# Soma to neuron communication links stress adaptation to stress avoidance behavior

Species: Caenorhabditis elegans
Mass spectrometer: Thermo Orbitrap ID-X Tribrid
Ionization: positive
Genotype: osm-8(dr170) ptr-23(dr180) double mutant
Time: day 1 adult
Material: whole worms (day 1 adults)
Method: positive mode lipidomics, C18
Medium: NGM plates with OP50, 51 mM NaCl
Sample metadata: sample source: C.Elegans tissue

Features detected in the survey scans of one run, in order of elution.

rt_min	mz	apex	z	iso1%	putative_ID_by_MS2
14.24	706.496	4.3e7	1	52
14.24	764.574	4.1e7	1	53
14.24	708.512	3.8e7	1	49
14.24	1370.958	2.8e7	1	91
14.24	1413.004	1.8e7	1	101
14.24	768.553	1.1e7	1	51
14.24	1427.020	6.1e6	1	93
14.24	685.435	4.3e6	1	50
14.24	734.527	2.8e6	1	39
14.24	1398.989	2.6e6	1	94
14.24	1368.942	2.4e6	1	102
14.26	775.632	3.9e7	1	47
14.26	800.616	2.2e7	1	46	C45H86NO8P [M+H]+
14.26	736.543	5.8e6	1	53
14.26	780.569	3.5e6	1	51
14.26	1383.953	2.8e6	1	107
14.26	794.586	1.7e6	1	62
14.29	721.506	1.1e7	1	44
14.29	718.538	6.3e6	1	48	PE 34:1, C39H76NO8P [M+H]+
14.29	748.585	1.6e6	1	46	C41H82NO8P [M+H]+
14.36	641.571	1.8e7	1	44	C39H77O6+
14.36	774.600	1.2e7	1	48
14.36	658.598	5.3e6	1	43
14.39	686.629	1.5e7	1	45
14.39	699.624	4.2e6	1	44
14.39	663.553	3.0e6	1	45
14.39	836.616	2.2e6	1	56
14.39	728.676	2.1e6	1	54	C44H90NO6+
14.42	782.569	1.7e6	1	46
14.44	658.540	7.0e6	1	45	DG 38:6, C41H68O5 [M+NH4]+
14.44	838.632	1.7e6	1	55
14.47	726.543	2.0e6	1	43	C41H77NO7P+
14.49	812.616	6.1e6	1	50	PC 38:3, C46H86NO8P [M+H]+
14.54	744.554	1.1e7	1	46
14.57	706.538	2.2e6	1	43	PE 33:0, C38H76NO8P [M+H]+
14.59	807.658	7.3e6	1	49	C44H92N2O8P+
14.62	732.554	1.4e7	1	45	PE 35:1, C40H78NO8P [M+H]+
14.64	762.601	3.1e6	1	50	PC 34:0, C42H84NO8P [M+H]+
14.69	752.559	3.6e6	1	49
14.75	800.616	1.4e8	1	51	C45H86NO8P [M+H]+
